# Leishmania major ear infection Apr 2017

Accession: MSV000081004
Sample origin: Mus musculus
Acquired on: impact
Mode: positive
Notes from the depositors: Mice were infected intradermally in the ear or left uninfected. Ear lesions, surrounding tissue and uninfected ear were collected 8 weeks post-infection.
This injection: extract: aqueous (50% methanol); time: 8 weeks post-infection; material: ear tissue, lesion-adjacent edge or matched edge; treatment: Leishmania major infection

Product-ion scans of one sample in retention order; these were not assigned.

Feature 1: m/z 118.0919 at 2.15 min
  78.992   111
  94.997   336
  96.016   89
  97.003   70
  103.975   82
  104.003   1000
  105.864   48
  118.090   156

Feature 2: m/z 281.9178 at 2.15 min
  84.966   90
  136.946   65
  149.013   67
  167.924   65
  174.989   149
  188.952   69
  208.931   116
  227.883   88
  229.890   165
  235.889   73
  237.883   110
  239.143   84
  244.910   67
  245.899   116
  261.911   96
  263.905   1000
  265.903   69
  281.922   269

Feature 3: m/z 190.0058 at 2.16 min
  84.967   1000
  92.067   93
  95.000   56
  102.976   323
  103.062   85
  103.962   85
  105.973   83
  109.031   80
  117.114   77
  125.991   67
  132.984   64
  134.945   96
  152.929   101
  170.964   117
  174.975   59
  176.969   61
  177.048   104
  184.986   64

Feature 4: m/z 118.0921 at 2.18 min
  76.984   58
  78.990   50
  94.995   217
  97.003   168
  99.024   55
  104.002   1000
  113.007   97
  118.093   171

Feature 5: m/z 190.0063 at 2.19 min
  84.967   1000
  99.002   113
  102.977   148
  106.969   95
  116.978   134
  118.065   137
  119.013   127
  120.084   130
  120.985   120
  121.974   116
  125.991   92
  136.934   102
  138.968   99
  158.987   190
  163.007   92
  164.951   109
  166.988   116
  170.936   113

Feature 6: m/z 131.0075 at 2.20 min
  84.087   106
  84.967   1000
  85.992   65
  86.107   205
  88.960   135
  90.954   94
  93.021   75
  94.998   244
  96.096   114
  99.010   72
  102.974   196
  103.061   70
  104.001   314
  105.001   215
  108.965   72
  110.026   85
  113.007   87
  115.002   82

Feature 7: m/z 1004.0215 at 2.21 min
  84.089   1000
  84.921   94
  84.967   569
  85.092   120
  86.103   100
  102.975   58
  120.986   76
  321.931   78
  391.917   64
  515.946   64
  565.956   82
  677.981   106
  694.666   76
  845.620   78
  922.005   176
  943.924   92
  943.994   463
  944.978   68

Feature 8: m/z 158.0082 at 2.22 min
  79.005   163
  97.014   236
  104.003   48
  106.975   42
  106.998   126
  115.975   47
  116.990   47
  120.037   41
  124.982   100
  125.009   109
  131.978   47
  133.985   561
  136.965   40
  142.990   1000
  143.989   71

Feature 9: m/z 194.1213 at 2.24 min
  84.946   161
  84.968   166
  88.960   133
  98.984   175
  107.054   1000
  107.969   185
  118.925   142
  119.008   161
  120.087   137
  120.986   204
  134.943   142
  135.048   720
  149.015   152
  152.959   161
  154.948   137
  168.935   166
  188.975   208
  194.123   763

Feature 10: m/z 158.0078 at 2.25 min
  79.004   676
  90.952   101
  97.014   565
  104.004   223
  106.998   269
  108.962   90
  113.007   180
  115.976   74
  124.981   234
  125.005   322
  128.955   94
  128.993   88
  133.986   322
  134.984   77
  138.959   77
  140.951   74
  142.990   1000
  152.959   90

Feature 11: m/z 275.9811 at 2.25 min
  134.950   57
  153.973   54
  154.949   60
  169.934   61
  185.939   55
  188.975   67
  191.945   52
  198.935   116
  201.925   74
  203.939   99
  204.956   77
  213.925   183
  216.942   200
  234.954   1000
  235.953   88
  236.955   121
  237.025   51
  252.965   392

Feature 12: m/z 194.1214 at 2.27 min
  84.968   113
  95.055   53
  101.032   62
  107.023   55
  107.056   813
  108.061   119
  110.079   41
  110.981   47
  114.063   68
  118.019   51
  119.969   56
  135.049   1000
  136.053   166
  136.078   92
  137.054   43
  162.116   45
  165.017   81
  194.120   273

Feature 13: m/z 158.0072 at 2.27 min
  79.004   235
  87.011   109
  92.957   116
  97.013   585
  104.004   153
  115.975   116
  116.124   146
  124.978   95
  125.008   320
  126.009   92
  130.078   109
  133.986   605
  134.987   177
  138.960   126
  141.976   112
  142.989   1000
  152.956   204
  153.009   99

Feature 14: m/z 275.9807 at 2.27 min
  84.052   53
  84.089   62
  84.970   47
  98.985   47
  110.076   41
  120.087   82
  146.064   42
  152.958   70
  183.917   52
  186.943   57
  187.036   41
  198.935   54
  203.945   91
  213.926   102
  216.945   87
  234.955   1000
  236.955   42
  252.964   394

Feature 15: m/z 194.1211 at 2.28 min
  79.064   58
  84.051   85
  84.967   169
  102.975   53
  107.055   874
  110.015   47
  119.011   51
  135.049   1000
  136.049   55
  137.051   86
  148.970   48
  158.955   53
  165.109   47
  172.956   47
  173.017   47
  174.991   50
  179.051   47
  194.121   309

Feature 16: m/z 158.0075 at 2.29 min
  79.003   904
  81.020   137
  83.074   137
  90.956   142
  91.005   162
  94.046   137
  95.093   142
  97.014   1000
  106.998   429
  112.999   150
  113.013   125
  115.979   167
  125.007   129
  126.047   133
  133.985   888
  134.995   254
  142.967   121
  142.989   583

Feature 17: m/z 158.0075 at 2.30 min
  74.942   239
  74.962   115
  79.004   488
  95.071   144
  97.014   1000
  97.976   124
  98.996   153
  103.011   144
  106.999   823
  110.077   139
  113.053   167
  114.983   148
  116.989   144
  125.969   134
  133.986   249
  134.112   129
  142.991   933
  143.982   163

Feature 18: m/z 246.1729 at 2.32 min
  80.056   88
  83.056   62
  84.087   223
  85.036   1000
  87.033   71
  94.073   70
  107.054   62
  108.087   61
  110.078   77
  112.093   59
  122.079   59
  129.109   146
  162.029   61
  178.087   62
  183.120   59
  187.102   150
  198.999   80
  246.173   150

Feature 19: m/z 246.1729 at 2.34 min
  84.088   230
  85.035   1000
  86.039   90
  86.105   61
  91.064   65
  110.075   47
  114.045   58
  187.101   99
  246.170   110

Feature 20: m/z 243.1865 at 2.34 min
  79.060   112
  81.077   518
  84.088   667
  84.966   123
  85.036   969
  86.100   93
  95.093   84
  101.023   97
  102.098   1000
  106.047   79
  123.122   145
  128.113   139
  130.092   148
  133.036   84
  136.051   90
  144.108   112
  163.049   115
  182.135   110

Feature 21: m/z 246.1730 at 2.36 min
  84.089   160
  85.035   1000
  86.039   88
  103.058   47
  246.174   253

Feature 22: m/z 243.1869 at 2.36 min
  81.079   69
  84.088   196
  85.035   1000
  86.103   114
  95.065   69
  96.051   82
  97.053   64
  102.098   343
  110.079   113
  114.958   60
  120.090   100
  129.105   105
  130.105   52
  136.942   64
  144.104   58
  184.182   90
  223.160   61
  227.099   53

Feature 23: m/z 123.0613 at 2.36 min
  78.042   177
  79.005   87
  80.042   79
  80.057   478
  81.060   367
  84.966   34
  95.065   103
  96.050   351
  104.000   63
  104.021   87
  106.030   69
  106.078   92
  106.985   53
  107.055   71
  116.969   87
  121.016   74
  123.061   1000

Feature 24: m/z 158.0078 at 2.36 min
  74.944   197
  79.004   434
  84.965   148
  90.954   291
  97.014   1000
  98.066   133
  104.000   153
  108.031   128
  115.975   138
  116.984   232
  117.976   167
  125.006   281
  129.989   163
  133.957   138
  133.985   123
  142.991   394
  152.001   158
  153.008   202

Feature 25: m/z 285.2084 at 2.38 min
  84.087   1000
  85.094   117
  86.103   706
  93.075   137
  95.066   97
  101.030   82
  110.077   469
  120.088   188
  121.085   128
  127.092   181
  130.070   124
  159.092   89
  172.091   117
  212.057   84
  228.055   97
  238.051   84
  244.172   217
  263.905   181

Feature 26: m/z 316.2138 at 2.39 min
  79.059   53
  81.077   522
  83.068   62
  84.088   628
  86.102   119
  87.051   47
  95.092   54
  102.098   1000
  103.102   43
  105.052   60
  110.079   157
  115.045   182
  120.087   96
  123.121   139
  129.107   60
  143.084   50
  210.069   49
  316.212   134

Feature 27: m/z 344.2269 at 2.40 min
  83.067   155
  84.052   207
  84.089   1000
  86.104   559
  89.069   159
  95.064   180
  103.064   141
  110.055   114
  110.078   238
  116.076   122
  120.086   248
  129.109   365
  130.051   122
  130.102   155
  136.079   116
  145.055   128
  229.054   137
  327.197   166

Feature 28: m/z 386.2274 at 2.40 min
  84.051   143
  84.088   1000
  85.091   177
  86.104   733
  87.062   111
  102.062   184
  110.075   263
  120.087   323
  127.093   120
  129.108   461
  130.069   91
  130.110   100
  143.088   96
  166.066   103
  175.098   99
  186.123   90
  187.114   99
  371.232   103

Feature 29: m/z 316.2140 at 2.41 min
  79.058   46
  81.077   511
  82.080   80
  84.088   454
  86.102   119
  87.051   94
  95.065   51
  95.092   79
  102.098   1000
  103.100   44
  110.077   89
  115.045   75
  120.087   65
  123.122   195
  316.211   238

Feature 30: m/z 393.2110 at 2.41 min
  84.052   79
  84.089   323
  85.092   29
  86.103   178
  95.066   43
  103.059   25
  110.077   139
  120.085   103
  121.088   29
  128.075   24
  129.107   103
  130.091   28
  130.107   25
  136.082   31
  213.091   35
  229.118   26
  254.119   29
  393.211   1000

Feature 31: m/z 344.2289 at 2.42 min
  79.064   108
  83.068   136
  84.052   271
  84.089   535
  86.103   1000
  91.061   130
  93.074   206
  95.064   154
  103.060   113
  110.078   420
  112.092   193
  116.078   149
  120.089   156
  121.087   160
  129.107   236
  143.071   110
  199.112   115
  223.157   143

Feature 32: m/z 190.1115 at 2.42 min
  77.015   266
  79.067   145
  90.975   108
  100.082   120
  102.977   125
  110.073   112
  116.057   212
  116.973   141
  132.066   112
  137.020   133
  140.977   100
  144.109   1000
  150.050   100
  152.065   129
  156.047   129
  162.063   320
  162.097   129
  171.070   100

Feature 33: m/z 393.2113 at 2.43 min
  84.051   37
  84.087   228
  86.104   166
  91.063   51
  93.052   28
  95.067   65
  102.059   38
  103.061   31
  104.065   27
  110.076   76
  120.087   171
  129.108   142
  136.082   38
  167.093   51
  183.114   47
  197.109   39
  201.047   29
  393.211   1000

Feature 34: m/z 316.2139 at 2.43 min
  79.061   99
  81.077   303
  84.052   96
  84.086   354
  85.093   110
  86.103   104
  95.092   101
  102.097   1000
  110.079   129
  115.047   96
  120.087   218
  123.122   211
  124.126   113
  128.110   86
  130.071   135
  136.080   104
  192.059   80
  316.217   170

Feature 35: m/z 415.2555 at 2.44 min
  81.076   102
  84.052   370
  84.088   1000
  86.103   753
  99.049   187
  102.098   87
  104.058   114
  110.078   210
  120.087   117
  129.108   463
  130.056   90
  136.069   184
  143.088   144
  145.057   128
  146.068   137
  185.100   95
  187.113   100
  202.110   162

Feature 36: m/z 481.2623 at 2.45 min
  84.051   153
  84.089   404
  86.103   239
  88.046   37
  91.061   52
  97.083   31
  98.066   45
  110.077   118
  120.087   137
  121.089   39
  129.108   170
  136.084   40
  143.087   39
  155.086   53
  156.107   31
  183.161   30
  201.126   31
  481.263   1000

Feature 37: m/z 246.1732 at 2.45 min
  81.076   68
  84.089   118
  85.036   1000
  86.102   109
  130.073   46
  171.041   40

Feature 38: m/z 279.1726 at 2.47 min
  79.062   99
  81.078   104
  84.053   193
  86.103   113
  91.061   128
  95.051   95
  103.060   482
  120.086   1000
  121.088   78
  128.979   117
  132.087   175
  133.012   84
  139.116   179
  146.983   78
  169.937   122
  204.952   113
  206.128   102
  279.175   130

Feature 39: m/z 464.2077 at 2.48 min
  76.029   980
  83.057   822
  84.052   1000
  84.089   438
  86.104   665
  93.077   405
  95.092   215
  110.077   490
  116.022   312
  120.088   332
  130.054   348
  139.117   955
  142.037   266
  144.018   380
  162.026   436
  179.053   479
  233.062   231
  308.087   338

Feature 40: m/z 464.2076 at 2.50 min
  76.030   1000
  79.061   182
  83.057   891
  84.051   812
  84.088   501
  86.101   327
  110.077   369
  116.023   296
  120.086   364
  129.108   125
  130.053   261
  131.054   185
  139.115   556
  162.027   308
  179.051   200
  185.040   170
  233.059   153
  308.093   288

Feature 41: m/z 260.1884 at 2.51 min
  83.056   161
  84.087   127
  85.035   1000
  86.037   113
  91.061   157
  93.053   71
  103.060   104
  104.023   71
  142.990   69
  143.013   69
  147.049   67
  157.052   90
  167.807   97
  172.023   67
  191.167   78
  217.076   67
  236.952   81
  254.957   71

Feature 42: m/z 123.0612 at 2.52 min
  77.013   44
  78.043   38
  80.058   516
  81.059   122
  83.066   64
  88.015   71
  96.050   107
  99.001   56
  105.076   56
  113.011   53
  120.085   62
  123.061   1000

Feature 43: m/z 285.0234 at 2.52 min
  80.058   105
  92.056   1000
  108.050   742
  110.066   203
  130.022   108
  156.016   200
  285.022   62

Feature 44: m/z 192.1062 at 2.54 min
  74.938   48
  79.063   51
  107.061   61
  107.077   66
  108.086   155
  110.077   80
  117.061   46
  132.169   66
  134.066   177
  136.050   55
  139.071   58
  146.064   46
  147.002   62
  149.089   143
  150.095   438
  174.101   65
  185.981   105
  192.106   1000

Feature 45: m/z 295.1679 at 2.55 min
  83.055   110
  93.052   330
  93.076   178
  95.066   171
  95.092   143
  97.046   119
  105.029   82
  120.087   178
  121.046   1000
  130.092   94
  131.059   126
  139.056   639
  140.058   101
  142.035   87
  159.061   108
  211.043   87
  246.122   103
  295.167   377

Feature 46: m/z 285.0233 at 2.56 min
  80.057   122
  92.056   1000
  108.051   749
  110.066   135
  120.060   42
  130.021   88
  156.016   270
  285.023   84

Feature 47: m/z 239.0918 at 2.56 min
  82.069   128
  95.054   165
  100.993   142
  109.063   170
  112.096   124
  116.053   133
  120.086   1000
  124.079   124
  129.085   202
  140.991   128
  146.999   124
  159.026   170
  167.126   138
  176.060   156
  187.917   147
  192.101   161
  205.947   133
  232.980   128

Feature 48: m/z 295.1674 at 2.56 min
  79.062   207
  81.078   133
  84.088   119
  86.105   135
  93.052   321
  93.075   112
  94.055   140
  95.065   154
  97.074   93
  105.073   133
  120.087   176
  121.046   857
  132.078   95
  139.055   1000
  147.017   104
  160.074   95
  177.073   192
  295.164   271

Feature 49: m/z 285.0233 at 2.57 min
  80.056   77
  92.056   1000
  108.050   630
  110.066   208
  130.021   59
  156.016   220
  285.023   44

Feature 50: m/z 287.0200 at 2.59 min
  80.058   64
  92.056   1000
  108.050   628
  109.052   59
  110.066   199
  130.022   52
  132.021   51
  156.017   192
  157.017   43
  158.014   51
  263.913   42

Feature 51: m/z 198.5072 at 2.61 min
  95.058   391
  95.093   338
  97.011   368
  110.984   286
  116.976   271
  120.089   376
  125.007   338
  135.956   278
  148.043   233
  156.976   549
  163.998   248
  164.021   248
  173.004   361
  174.989   1000
  176.984   902
  177.012   398
  177.998   316
  193.984   286

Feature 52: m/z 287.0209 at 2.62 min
  80.056   79
  85.038   53
  92.056   722
  106.076   44
  108.051   1000
  109.052   58
  110.068   174
  118.011   44
  120.065   62
  130.023   120
  147.080   46
  156.016   362
  158.019   54
  168.995   53
  183.118   46
  189.054   71
  215.035   48
  285.020   64

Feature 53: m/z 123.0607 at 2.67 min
  78.043   191
  80.056   1000
  80.946   55
  96.051   81
  105.049   106
  105.077   114
  106.034   68
  123.061   742

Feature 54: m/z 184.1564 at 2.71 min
  79.004   160
  82.071   155
  84.962   182
  85.070   524
  88.115   230
  97.003   144
  100.086   139
  102.096   182
  105.948   155
  108.093   182
  116.978   332
  126.052   171
  131.012   144
  132.970   176
  135.013   160
  153.109   209
  156.145   1000
  179.973   144

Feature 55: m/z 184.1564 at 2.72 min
  84.962   74
  85.072   520
  97.976   83
  115.989   128
  116.980   81
  119.027   61
  120.970   68
  121.992   78
  127.105   65
  132.961   63
  133.987   91
  142.992   118
  154.121   74
  156.144   1000
  157.134   133
  173.042   74
  181.038   68
  184.154   242

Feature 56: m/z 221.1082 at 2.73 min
  80.067   354
  115.016   310
  125.096   267
  150.092   267
  171.074   267
  174.993   336
  176.981   293
  187.068   302
  189.073   328
  193.081   319
  194.079   310
  195.095   371
  197.047   259
  202.078   293
  207.092   379
  211.253   302
  212.097   1000
  221.106   250

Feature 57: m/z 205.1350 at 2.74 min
  84.968   19
  95.094   20
  103.059   16
  118.072   21
  120.085   25
  128.994   15
  136.966   18
  138.981   32
  150.975   18
  158.983   24
  161.059   20
  163.026   31
  169.902   21
  174.997   20
  178.124   376
  191.042   24
  200.074   22
  205.136   1000

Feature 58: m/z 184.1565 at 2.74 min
  82.073   123
  85.072   559
  88.928   105
  90.955   105
  100.081   135
  102.097   114
  103.014   96
  104.022   111
  105.008   117
  108.965   161
  112.067   94
  116.978   205
  127.104   143
  131.977   102
  134.985   96
  153.108   126
  156.142   1000
  174.990   111

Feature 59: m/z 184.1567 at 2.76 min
  82.072   151
  83.054   162
  85.073   227
  93.963   151
  100.083   323
  103.013   187
  112.082   167
  113.124   141
  116.976   293
  117.985   197
  124.085   167
  131.977   157
  140.001   192
  155.904   136
  156.144   1000
  157.145   268
  161.077   162
  163.969   268

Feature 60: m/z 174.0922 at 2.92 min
  77.006   187
  84.967   163
  85.973   141
  86.010   336
  88.022   266
  95.016   1000
  96.085   84
  100.944   171
  104.015   92
  112.120   76
  122.028   271
  123.090   76
  142.073   125
  143.989   84
  146.063   76
  150.016   100
  151.077   192
  163.967   87
